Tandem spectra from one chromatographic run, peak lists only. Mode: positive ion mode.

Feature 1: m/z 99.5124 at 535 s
(77.9998,698)
(78.9995,2805)
(79.9969,954)
(83.9976,553)
(85.0558,227)
(87.0043,1152)
(87.9189,209)
(88.0044,7206)
(88.0486,227)
(89.0017,1297)
(96.0090,605)
(97.0094,9999)
(97.9528,250)
(98.0060,2212)

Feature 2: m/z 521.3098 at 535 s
(97.0648,501)
(104.1032,388)
(124.9974,478)
(140.0426,269)
(155.9829,247)
(162.9470,254)
(166.0989,262)
(184.0725,1793)
(194.9421,441)
(208.9600,336)
(223.1034,262)
(234.8188,269)
(235.0665,239)
(263.9541,291)
(318.0185,411)
(325.8917,284)
(346.2760,336)
(365.7159,254)
(383.7857,262)
(389.2799,269)
(409.1928,366)
(423.8763,239)
(425.3037,254)
(475.3211,374)
(478.1893,276)
(498.4996,336)
(513.9731,291)
(521.3086,9999)

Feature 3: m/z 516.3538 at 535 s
(164.8971,3047)
(178.9399,2968)
(184.8990,3203)
(219.1079,3750)
(235.9658,2890)
(243.1246,2812)
(243.1466,4296)
(255.1241,2812)
(263.0695,2734)
(278.2244,2968)
(281.0851,3125)
(353.2840,3359)
(359.1835,2968)
(359.2117,4140)
(367.1269,3828)
(379.1437,3047)
(402.3779,2734)
(415.1749,2890)
(438.1390,2734)
(444.2021,2968)
(445.7690,2890)
(463.0346,3125)
(465.7712,4843)
(469.0045,2968)
(474.1871,4218)
(497.4349,2968)
(514.2867,3828)
(516.3559,9999)

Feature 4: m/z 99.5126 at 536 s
(78.9996,1188)
(79.0174,366)
(83.9973,1505)
(84.9939,285)
(85.0223,464)
(85.9389,325)
(87.0033,1603)
(88.0039,6816)
(89.0016,838)
(93.0018,260)
(94.0283,407)
(96.0097,1651)
(97.0097,9999)
(97.0557,366)
(98.0078,2888)

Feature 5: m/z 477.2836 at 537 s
(110.9531,254)
(119.0664,254)
(151.1513,234)
(167.0590,307)
(173.0214,307)
(183.1024,287)
(197.1543,220)
(216.0437,234)
(235.8554,260)
(239.8175,234)
(244.8627,227)
(251.1505,227)
(264.2731,214)
(265.1090,220)
(269.0272,227)
(271.7714,227)
(289.1872,254)
(292.2333,347)
(311.0697,240)
(346.8170,374)
(356.6833,247)
(407.2494,227)
(407.6576,227)
(411.7260,287)
(420.3165,227)
(423.9502,254)
(475.3853,314)
(477.2810,9999)

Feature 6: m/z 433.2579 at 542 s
(145.0229,819)
(166.9829,992)
(169.1030,1042)
(178.9534,893)
(184.0727,1638)
(192.0300,819)
(202.0856,1017)
(211.8963,868)
(240.0290,794)
(245.2260,1017)
(252.8857,1042)
(278.1210,794)
(297.1312,943)
(297.1879,1191)
(332.2244,918)
(349.3230,1141)
(350.7926,1588)
(351.2061,819)
(351.8062,1042)
(354.1262,1092)
(358.7746,968)
(375.1613,794)
(376.1578,1092)
(385.3124,843)
(389.2523,1315)
(399.3339,794)
(424.2995,1836)
(433.2541,9999)

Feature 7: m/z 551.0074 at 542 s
(95.0140,1825)
(115.9634,2937)
(117.9601,2539)
(118.9989,1627)
(133.0797,1507)
(149.9483,3808)
(154.9959,1468)
(158.9867,1468)
(167.9458,1904)
(201.0794,1825)
(209.0764,2024)
(229.9713,1507)
(302.1781,1507)
(308.1125,1507)
(348.9818,1468)
(387.4293,1587)
(471.9797,2063)
(481.7114,1745)
(488.1335,1468)
(525.5020,1944)
(526.5063,3413)
(527.9973,6347)
(528.4915,1904)
(530.0157,3928)
(536.9977,9999)
(537.5009,3332)
(538.0026,3571)
(549.3817,1507)

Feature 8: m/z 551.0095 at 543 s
(95.0105,1352)
(96.0153,1383)
(115.9638,4433)
(133.9765,1540)
(135.1184,1352)
(139.0126,1226)
(156.8972,1321)
(157.0191,1352)
(184.0712,1824)
(321.9313,1666)
(329.0028,1415)
(330.8319,1572)
(331.8210,1289)
(342.9640,1289)
(370.3341,1446)
(382.7463,1257)
(480.9863,2737)
(497.4698,1352)
(525.4954,1415)
(525.9932,1666)
(527.9878,9999)
(528.4946,2422)
(529.0026,4653)
(529.4934,1604)
(537.0013,6259)
(537.5059,3144)
(537.9949,2925)
(538.4953,2798)

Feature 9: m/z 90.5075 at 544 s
(79.0014,4074)
(79.0165,1535)
(79.9969,2445)
(87.0029,3447)
(88.0048,9999)
(88.0216,1599)
(89.0001,1191)

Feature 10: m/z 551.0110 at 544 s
(115.0367,1460)
(115.9665,2700)
(117.9589,5146)
(119.9604,2335)
(133.9801,1606)
(134.9778,1825)
(155.0356,1606)
(227.9255,1825)
(246.7786,1387)
(250.9176,1788)
(265.7978,1423)
(293.9722,1570)
(357.6908,1460)
(407.7136,1460)
(459.1818,1387)
(471.9811,1496)
(480.9929,3466)
(508.9960,1570)
(510.5009,1642)
(510.9801,1460)
(526.9924,1460)
(527.9940,9999)
(528.9954,5800)
(536.9967,5912)
(537.5147,3430)
(537.9929,2700)
(538.5058,1715)
(539.4974,3139)

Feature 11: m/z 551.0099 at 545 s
(95.0108,2549)
(115.9600,2190)
(168.9446,1372)
(215.8728,1274)
(253.9725,1307)
(319.9955,1601)
(321.7072,1274)
(357.7433,1242)
(395.8406,1242)
(431.5028,1177)
(440.1999,1732)
(460.4957,1209)
(463.2359,1307)
(464.9441,1242)
(471.9810,1405)
(509.9935,1274)
(526.4901,1307)
(527.9894,3986)
(528.1800,1340)
(528.4887,2646)
(529.5062,2059)
(530.0156,1438)
(530.9777,1666)
(536.9937,9999)
(537.5010,3725)
(537.9844,4902)
(538.1572,1471)
(540.0029,1666)

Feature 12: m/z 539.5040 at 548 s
(104.1080,4240)
(105.0378,2198)
(107.0881,1675)
(144.0771,2460)
(166.8383,1884)
(184.0730,9999)
(197.0445,2564)
(208.9712,1675)
(233.0351,1675)
(241.1242,1623)
(274.2786,1727)
(277.2117,1675)
(284.9731,1675)
(304.9132,1884)
(342.9394,2250)
(364.8479,1623)
(366.2864,1675)
(368.7410,1780)
(394.1203,1675)
(397.7008,1623)
(433.9400,2356)
(479.2664,1832)
(480.4713,1989)
(493.7387,1989)
(498.4996,2512)
(499.0021,2041)
(508.1431,2250)
(536.7000,1623)

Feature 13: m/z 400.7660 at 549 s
(81.0705,1254)
(86.0991,1128)
(125.0012,1348)
(140.9877,1160)
(173.0247,1943)
(184.0435,1191)
(184.0744,9999)
(211.0646,1379)
(218.0571,1160)
(232.9156,1254)
(264.0946,1379)
(266.1000,1599)
(269.1447,3166)
(292.7016,1254)
(293.1481,2477)
(294.1434,1348)
(305.6667,1348)
(336.0056,1442)
(355.1608,1599)
(370.2545,1379)
(371.2559,1254)
(371.7414,1661)
(380.2556,4638)
(380.7555,1505)
(387.7581,1285)
(388.2637,1191)
(389.2663,5546)
(390.2568,2883)

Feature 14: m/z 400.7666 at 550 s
(92.9462,1467)
(115.9491,1699)
(135.1178,1776)
(172.0114,1660)
(172.9870,1506)
(184.0723,9999)
(215.9098,1776)
(223.0937,1351)
(256.0271,1390)
(260.2136,1351)
(262.2525,1660)
(279.1541,2008)
(290.0962,1390)
(305.0442,1892)
(307.2001,1506)
(335.7731,1544)
(337.2057,1853)
(371.2527,3359)
(372.7682,1776)
(380.7558,1892)
(381.2438,1467)
(388.2614,1506)
(389.2554,6450)
(389.7596,3784)
(390.2561,1506)
(390.7516,1544)
(391.7745,2046)
(392.7483,1544)

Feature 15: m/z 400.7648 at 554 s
(85.1014,1544)
(107.0883,1776)
(115.9643,2433)
(129.0145,1506)
(166.0643,1583)
(184.0733,9999)
(185.0811,3127)
(208.0478,1776)
(224.9899,1583)
(234.0885,1699)
(264.2418,1544)
(272.9926,2470)
(299.7296,1544)
(302.1458,1737)
(311.2917,1660)
(358.8953,2085)
(371.2478,3127)
(379.2568,2470)
(380.2517,4016)
(380.7505,1660)
(381.7411,2663)
(382.7375,2008)
(385.0945,2124)
(388.2498,4209)
(388.7596,2588)
(389.2477,3823)
(390.2596,1776)
(393.3028,1815)

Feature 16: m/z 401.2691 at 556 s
(97.1003,1860)
(117.9589,2636)
(122.9601,1589)
(139.0066,1899)
(142.0005,1434)
(157.0136,1511)
(169.0126,1976)
(184.0730,9999)
(185.8806,1356)
(208.9517,1550)
(219.9907,1783)
(223.1013,1473)
(261.1149,2209)
(264.2677,1473)
(294.0629,1783)
(295.1558,2558)
(302.2576,1938)
(309.6626,1628)
(335.2924,1473)
(366.9940,1511)
(371.2505,5620)
(379.2466,2983)
(380.2608,3913)
(380.7684,1744)
(388.9460,1473)
(389.2635,2441)
(390.2564,4882)
(391.2564,1628)

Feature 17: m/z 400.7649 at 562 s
(97.0633,929)
(124.9976,980)
(181.0721,1080)
(184.0723,9999)
(188.1160,904)
(216.0719,954)
(256.0073,1130)
(264.2882,954)
(293.1537,1156)
(294.1637,1407)
(315.8339,1482)
(323.0305,904)
(335.7915,1306)
(341.2357,929)
(357.0514,954)
(358.8311,904)
(371.2524,1080)
(372.2378,1432)
(376.2712,929)
(378.0051,879)
(381.7495,1055)
(382.2552,954)
(388.2607,2060)
(388.7607,1055)
(389.2566,2261)
(390.2594,1432)
(398.2945,854)
(399.2347,1105)

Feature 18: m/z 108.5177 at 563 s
(77.9895,1378)
(78.0045,2243)
(78.9970,590)
(86.0070,3188)
(87.0040,6337)
(87.0810,748)
(88.0051,2873)
(88.9834,1496)
(96.0093,7753)
(97.0087,4921)
(97.9063,1496)
(98.0122,4133)
(105.0387,1693)
(106.0158,9999)

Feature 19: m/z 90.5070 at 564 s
(78.9996,705)
(83.9999,882)
(87.0045,2292)
(88.0040,9999)
(88.0237,1852)
(89.0018,829)

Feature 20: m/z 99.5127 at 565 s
(78.9991,1317)
(79.0194,288)
(81.9602,227)
(82.9959,190)
(85.9909,245)
(87.0068,184)
(88.0044,6127)
(89.0021,1384)
(94.9432,178)
(96.0087,490)
(97.0100,9999)
(98.0075,3081)

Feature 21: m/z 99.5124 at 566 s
(78.9997,1669)
(79.9966,645)
(83.9971,219)
(87.0039,1183)
(87.0670,189)
(87.9171,243)
(88.0046,6210)
(89.0014,817)
(93.0017,355)
(95.0450,177)
(96.0099,810)
(97.0105,9999)
(98.0064,2361)

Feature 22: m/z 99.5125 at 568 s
(76.9344,272)
(77.9996,859)
(78.9993,1149)
(79.0193,284)
(83.9978,469)
(84.9470,290)
(86.9833,296)
(87.0050,2143)
(87.9840,272)
(88.0046,6088)
(88.0385,185)
(89.0027,2285)
(93.0020,451)
(96.0094,1272)
(97.0098,9999)
(98.0086,3032)

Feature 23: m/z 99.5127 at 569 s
(78.9324,144)
(78.9845,148)
(79.0005,671)
(79.9973,140)
(83.9976,308)
(85.0222,160)
(87.0048,1290)
(88.0042,5859)
(89.0011,927)
(93.0050,168)
(96.0098,591)
(97.0102,9999)
(97.1279,212)
(98.0074,2405)

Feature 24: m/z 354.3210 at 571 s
(81.0669,1467)
(83.0517,1399)
(86.0978,819)
(95.0188,1296)
(125.0000,2286)
(129.0744,1092)
(148.9830,1467)
(161.0838,956)
(165.1727,956)
(169.1320,1194)
(183.0220,2184)
(184.0743,9999)
(186.0630,1229)
(207.8793,819)
(208.1978,1194)
(221.1778,1058)
(256.2619,922)
(262.2301,1092)
(264.2672,9042)
(313.2882,1877)
(315.8277,1535)
(331.3010,2389)
(332.3017,2355)
(333.8332,1809)
(343.7819,887)
(346.2113,887)
(351.8333,956)
(354.3181,1809)

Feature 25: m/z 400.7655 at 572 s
(115.9627,3224)
(157.9914,3060)
(184.0765,9999)
(222.0505,3607)
(258.0100,2404)
(262.2191,2787)
(278.1454,2842)
(293.1556,2295)
(311.8203,2404)
(337.2046,3443)
(340.2441,2350)
(340.9209,2350)
(354.0517,2186)
(360.7794,2240)
(360.8409,3005)
(371.2625,3389)
(378.7756,2787)
(379.2508,4154)
(380.2242,2842)
(380.2551,6610)
(388.2571,3332)
(389.2559,6939)
(389.3922,2240)
(389.7548,7375)
(390.2329,2733)
(391.2351,2404)
(392.7594,2787)
(398.2672,2622)

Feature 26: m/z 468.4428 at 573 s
(95.0865,1477)
(104.1090,1224)
(149.0241,1350)
(160.9965,1645)
(162.9915,1393)
(167.0634,1224)
(181.0271,1898)
(181.0879,1224)
(188.9603,1266)
(229.0395,1603)
(230.8584,1561)
(239.2381,1814)
(248.3073,1730)
(249.9172,1857)
(303.9977,1393)
(320.3902,1393)
(328.3208,2068)
(347.1089,1688)
(349.7488,1308)
(356.1641,1561)
(368.3547,5781)
(369.3549,1941)
(403.3506,1224)
(403.4434,1224)
(407.7702,1518)
(443.7480,1434)
(465.7722,1350)
(468.4489,9999)

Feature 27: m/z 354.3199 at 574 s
(115.9631,2658)
(123.9680,809)
(133.9645,617)
(135.1202,1234)
(155.9338,830)
(180.1130,915)
(181.0822,660)
(184.0514,787)
(184.0750,9999)
(187.0198,596)
(208.2065,766)
(209.0844,830)
(230.1359,617)
(237.2482,1021)
(256.2595,617)
(260.7833,660)
(264.2695,2766)
(265.2748,1489)
(293.1710,979)
(303.1902,681)
(308.8098,872)
(308.9135,723)
(311.8039,830)
(313.2881,2510)
(331.3051,2658)
(344.8742,766)
(350.3301,1021)
(354.3158,1000)

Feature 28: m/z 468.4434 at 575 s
(122.1039,1045)
(124.9936,1797)
(133.9886,1144)
(148.9376,1209)
(177.0132,1471)
(181.0808,1144)
(195.1211,1307)
(199.1517,1111)
(203.0195,1372)
(217.1281,1045)
(221.1307,1078)
(243.9931,1209)
(311.2920,4182)
(321.1961,1896)
(360.0658,1144)
(367.8090,1372)
(368.3523,7514)
(379.7237,1078)
(380.2552,1601)
(383.7190,1242)
(413.9035,1209)
(415.8086,1699)
(418.1757,1307)
(422.2011,1144)
(425.0201,1078)
(430.7154,1144)
(435.7068,1111)
(468.4443,9999)

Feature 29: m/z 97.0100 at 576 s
(86.8763,897)
(87.0068,9999)
(90.9520,2207)
(97.0109,4760)

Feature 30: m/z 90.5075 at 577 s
(78.9964,2250)
(79.0178,1357)
(84.0046,1964)
(84.9471,1036)
(84.9952,1535)
(85.0251,1142)
(87.0042,3320)
(88.0041,9999)

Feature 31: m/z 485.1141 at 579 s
(112.0488,568)
(132.9913,568)
(153.1305,769)
(165.0692,468)
(196.0482,502)
(203.0260,518)
(221.1942,552)
(268.0297,585)
(269.2476,803)
(272.0990,485)
(281.2487,468)
(300.0228,568)
(300.9557,619)
(303.0587,1037)
(338.1474,886)
(374.0919,568)
(375.1714,502)
(395.1131,518)
(408.2058,585)
(408.2371,502)
(410.6930,568)
(421.2570,568)
(423.7893,552)
(431.2424,669)
(441.1873,685)
(459.7758,485)
(483.2251,602)
(485.1128,9999)

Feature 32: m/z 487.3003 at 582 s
(95.0075,2168)
(115.9657,1626)
(135.1172,5073)
(137.0089,1921)
(171.1432,1675)
(183.0833,1871)
(184.9626,1675)
(189.0932,1723)
(223.1758,1871)
(223.9811,1675)
(260.1562,2413)
(263.0414,4680)
(264.0526,1822)
(297.1170,1774)
(310.8698,2168)
(319.1126,3842)
(321.1161,1822)
(337.1252,1871)
(375.1716,9999)
(376.1837,3498)
(405.0098,2020)
(425.7271,1675)
(431.2289,4975)
(435.8019,2364)
(442.3759,2217)
(443.1832,1723)
(444.2328,3152)
(460.2712,1723)

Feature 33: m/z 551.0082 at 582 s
(95.0120,2226)
(115.9643,4074)
(117.9584,7568)
(118.9580,1610)
(133.9743,2602)
(168.9418,2978)
(178.9895,1404)
(184.0705,1781)
(194.1225,1781)
(230.9070,1472)
(263.0475,2329)
(283.3427,1506)
(324.8171,1644)
(395.8686,1438)
(403.3479,1438)
(426.3164,1438)
(472.0016,1952)
(480.9766,1472)
(488.2999,2739)
(508.2853,2226)
(509.2765,3254)
(510.0240,1747)
(526.9845,3357)
(527.9892,5580)
(528.5116,1849)
(529.0018,2636)
(537.0016,9999)
(537.5002,3047)

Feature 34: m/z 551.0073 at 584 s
(99.0643,1484)
(184.0727,2367)
(185.9491,1661)
(198.0803,1520)
(237.9445,1555)
(250.9113,2402)
(265.8204,2402)
(305.8405,1555)
(426.2039,1555)
(432.3026,1661)
(434.1211,1626)
(451.3091,1555)
(455.7123,1802)
(470.4960,1837)
(487.3015,2049)
(488.3016,1766)
(505.3380,1520)
(506.4870,1555)
(509.2674,1590)
(519.6732,1555)
(526.8995,1484)
(527.9997,2262)
(528.9944,3674)
(536.9957,9999)
(537.9949,2861)
(539.0086,2367)
(547.8702,1661)
(549.3438,1908)

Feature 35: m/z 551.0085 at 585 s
(115.9617,1811)
(117.9598,3728)
(170.9525,1428)
(243.9468,1567)
(321.9311,1498)
(336.0286,1811)
(338.9618,2405)
(344.8506,1708)
(375.7641,1881)
(430.3106,1638)
(432.2492,2683)
(432.8008,1708)
(471.9800,2160)
(472.9788,2230)
(480.9870,3066)
(488.3055,3379)
(510.4961,2544)
(526.4894,1672)
(526.9938,4426)
(527.9903,5331)
(528.5236,1742)
(528.9910,1950)
(529.9858,2544)
(536.9941,9999)
(537.5095,2856)
(537.9981,6586)
(538.5031,3972)
(538.9980,2474)

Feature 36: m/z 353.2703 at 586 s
(81.0720,1098)
(93.0724,1069)
(104.1083,1243)
(123.1157,1069)
(150.1369,1185)
(154.9602,1300)
(162.8582,1069)
(167.0214,1734)
(184.0736,9999)
(189.0231,1127)
(195.0509,1156)
(236.2483,1994)
(243.9690,1127)
(256.2675,1936)
(257.2677,1272)
(264.2672,6357)
(265.2047,1069)
(265.2786,1878)
(267.2542,1156)
(289.1869,1041)
(291.9494,1098)
(307.1208,1069)
(307.2377,1272)
(319.8036,1156)
(331.1541,1532)
(331.2999,1878)
(343.7832,1127)
(353.2667,5605)

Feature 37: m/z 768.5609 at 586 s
(95.0450,511)
(97.0649,498)
(124.9995,2346)
(166.0610,682)
(184.0712,9999)
(185.0750,878)
(186.0811,393)
(187.0804,472)
(219.0603,524)
(251.1266,393)
(264.2630,590)
(308.2919,564)
(315.9767,419)
(335.0178,406)
(406.9762,446)
(453.4074,459)
(465.6627,419)
(484.6707,668)
(490.7461,498)
(504.3001,419)
(648.6125,419)
(649.5505,432)
(671.1805,406)
(715.7305,406)
(764.5825,446)
(765.4902,773)
(765.9708,446)
(768.5543,1965)

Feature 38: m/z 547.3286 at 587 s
(102.0625,1423)
(124.9956,1760)
(179.0309,1535)
(201.0325,1498)
(213.9902,1423)
(216.9599,1498)
(228.9147,1349)
(236.2365,1835)
(252.8792,1498)
(263.0513,8988)
(281.0555,1798)
(319.1068,3781)
(321.9330,1760)
(375.1707,9999)
(376.1747,4157)
(405.2581,1872)
(415.8014,1760)
(431.2367,5693)
(432.1125,1648)
(439.1652,1385)
(439.7541,1461)
(469.9301,1760)
(487.2979,3669)
(488.2988,3220)
(527.0008,2622)
(527.9582,1985)
(536.9871,2697)
(537.9809,1385)

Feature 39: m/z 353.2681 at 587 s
(75.0288,1295)
(97.1039,972)
(101.0625,789)
(112.9662,607)
(112.9921,769)
(113.9636,972)
(131.9765,1639)
(137.0623,789)
(152.0887,951)
(168.8874,709)
(179.1061,749)
(184.0721,3703)
(185.0772,1417)
(230.1354,749)
(236.2419,1316)
(251.1283,890)
(264.2680,2590)
(265.2739,992)
(270.0825,789)
(273.0817,749)
(281.0969,648)
(317.8806,648)
(329.1669,1073)
(331.1579,890)
(331.3088,1335)
(337.1858,688)
(343.7852,789)
(353.2707,9999)

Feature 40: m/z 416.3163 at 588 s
(97.0719,1482)
(109.0961,1759)
(122.9801,1759)
(130.9970,1759)
(136.1196,1898)
(173.1332,1805)
(176.1558,2732)
(184.0716,2407)
(193.9164,2037)
(199.0302,3010)
(203.0226,1898)
(204.1872,1528)
(215.1780,1435)
(229.1988,1898)
(281.9181,1573)
(310.3108,1528)
(313.2108,2546)
(324.8596,1435)
(331.2122,1898)
(331.3009,2546)
(339.1988,3796)
(353.8201,1528)
(359.3024,2221)
(359.6913,1482)
(361.2890,1482)
(373.0572,1759)
(373.9891,1712)
(416.3170,9999)

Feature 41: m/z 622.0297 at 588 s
(104.1084,379)
(221.1130,218)
(228.9173,258)
(229.9178,258)
(232.9235,218)
(233.9039,229)
(243.9366,241)
(245.9426,316)
(247.9285,568)
(268.9261,218)
(274.9323,436)
(275.1400,241)
(301.1563,218)
(311.9443,304)
(316.9899,264)
(332.9410,327)
(353.2648,338)
(356.9462,207)
(368.8089,247)
(393.9742,316)
(407.6839,218)
(415.9612,224)
(477.9905,677)
(480.0222,212)
(496.0982,252)
(540.0062,1004)
(578.6510,207)
(622.0281,9999)

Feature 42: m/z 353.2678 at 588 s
(85.1048,837)
(95.0168,746)
(99.0556,548)
(105.0947,639)
(115.9682,609)
(123.0397,548)
(135.0818,654)
(184.0737,5981)
(185.0819,472)
(198.9971,563)
(203.0175,487)
(225.1213,456)
(236.2433,518)
(248.0446,594)
(264.2700,3318)
(265.2704,456)
(274.0362,624)
(301.0982,472)
(307.7975,731)
(313.2959,609)
(313.8721,624)
(331.0017,502)
(331.1105,578)
(331.3060,1583)
(337.6719,533)
(338.3105,456)
(343.7948,685)
(353.2673,9999)

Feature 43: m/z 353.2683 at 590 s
(113.0636,1003)
(125.0013,1319)
(126.1264,706)
(140.9846,632)
(147.0843,706)
(153.0506,558)
(162.1976,781)
(167.9493,558)
(184.0712,5707)
(185.0733,651)
(189.0064,781)
(201.0220,595)
(212.9367,1003)
(223.0769,725)
(224.1766,706)
(237.2410,855)
(237.8961,669)
(264.2683,2026)
(264.8251,651)
(265.2834,929)
(279.1288,929)
(291.8076,632)
(308.8935,558)
(313.2888,1319)
(331.2996,1412)
(349.8332,576)
(351.1694,762)
(353.2689,9999)

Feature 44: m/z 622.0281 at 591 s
(105.0050,243)
(131.9623,373)
(186.9585,386)
(206.9694,237)
(242.9547,243)
(244.9212,318)
(248.9156,467)
(258.0339,324)
(282.0954,255)
(290.9315,318)
(291.1301,299)
(291.9296,230)
(331.9482,853)
(333.9476,467)
(334.9330,262)
(395.9570,361)
(407.2443,305)
(413.9760,311)
(414.9684,255)
(434.9791,255)
(462.4011,255)
(478.9722,230)
(540.0127,1277)
(566.1643,237)
(566.8239,249)
(606.4072,243)
(619.3591,386)
(622.0320,9999)

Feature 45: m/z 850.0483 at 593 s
(85.0624,465)
(125.0009,945)
(128.9598,508)
(158.9980,508)
(175.0388,592)
(184.0734,3681)
(227.9265,522)
(233.0812,494)
(257.2537,494)
(274.9116,578)
(287.9902,564)
(299.9174,494)
(371.7289,508)
(391.7480,522)
(430.0022,494)
(451.9513,1185)
(577.2633,691)
(577.5612,494)
(583.9843,550)
(671.5664,508)
(675.9877,1016)
(694.9877,508)
(784.5911,564)
(797.0789,691)
(808.0046,9999)
(809.0038,2130)
(846.5476,522)
(850.0466,1114)

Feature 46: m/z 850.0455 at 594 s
(86.0987,443)
(95.0866,467)
(184.0732,2578)
(185.0763,467)
(189.1643,502)
(194.9522,455)
(228.9230,432)
(254.9734,432)
(280.0150,840)
(299.9753,525)
(357.9500,443)
(374.2445,759)
(421.9932,490)
(463.1108,432)
(479.3907,618)
(583.9739,700)
(584.9604,560)
(595.0320,490)
(669.3594,467)
(675.9903,513)
(677.8814,665)
(695.9899,478)
(774.9202,432)
(807.9986,9999)
(808.9637,1260)
(809.0118,1878)
(835.0633,455)
(850.0518,1540)

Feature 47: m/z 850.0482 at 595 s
(125.0043,731)
(131.0750,476)
(155.8586,443)
(173.9910,576)
(175.0434,454)
(184.0744,2802)
(185.0868,554)
(212.9116,432)
(227.9292,698)
(229.9223,421)
(245.9424,476)
(262.9345,443)
(319.9262,465)
(380.7706,410)
(389.9143,487)
(402.2021,465)
(524.2912,410)
(655.9684,410)
(675.9851,642)
(742.5571,421)
(784.5116,465)
(807.8687,809)
(807.9377,598)
(808.0020,9999)
(808.9435,543)
(809.0088,1196)
(809.9896,554)
(850.0427,1517)

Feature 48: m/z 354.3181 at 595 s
(86.0988,1006)
(95.0157,1039)
(96.0202,1623)
(99.0408,1299)
(115.9615,1623)
(121.0724,1136)
(126.1359,909)
(133.1010,1233)
(149.0943,1169)
(170.9904,1363)
(184.0723,9999)
(192.8743,1006)
(193.0829,1006)
(194.2006,1299)
(212.8734,1071)
(236.2364,1169)
(245.8037,974)
(264.2689,3767)
(274.1971,942)
(287.8450,1006)
(290.8791,2986)
(303.0826,1526)
(312.8100,1559)
(331.3028,2500)
(332.8257,1299)
(344.2899,1655)
(351.8543,1396)
(354.3140,1493)

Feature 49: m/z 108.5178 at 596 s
(77.0028,1220)
(77.9974,407)
(82.9968,1119)
(87.0062,9999)
(88.0040,3423)
(89.0009,1390)
(95.0124,1526)
(96.0090,1831)
(97.0110,2812)
(98.0093,6913)
(101.9443,678)
(105.0151,2812)
(106.0138,4406)

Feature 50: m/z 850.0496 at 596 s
(104.1074,564)
(155.0015,1163)
(155.9943,431)
(173.9851,456)
(184.0744,2973)
(185.0771,564)
(212.9137,612)
(245.9402,695)
(248.9221,467)
(273.1266,456)
(289.9857,515)
(299.9324,444)
(305.9927,551)
(319.9303,551)
(321.9247,539)
(377.2227,456)
(508.3042,528)
(523.9730,467)
(656.5722,576)
(675.9897,779)
(676.9742,576)
(693.6933,792)
(722.1713,480)
(790.9760,587)
(807.9969,9999)
(809.0107,911)
(846.5720,671)
(850.0517,1199)

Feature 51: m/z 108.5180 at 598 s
(79.0019,4492)
(79.9992,1691)
(85.0085,1643)
(86.0064,2610)
(87.0037,6811)
(88.0053,5893)
(89.0096,4348)
(96.0093,3237)
(97.0097,9999)
(98.0138,4204)
(99.0121,2029)
(100.0074,1932)
(105.0367,1981)
(106.0162,3430)

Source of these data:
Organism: Homo sapiens
Mass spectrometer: maXis 4G
Preparation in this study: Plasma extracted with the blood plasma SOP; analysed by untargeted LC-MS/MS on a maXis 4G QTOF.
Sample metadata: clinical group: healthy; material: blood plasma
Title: Nobel twin study blood plasma
Keywords: blood, serum, twins, NAFLD, Cirrhosis
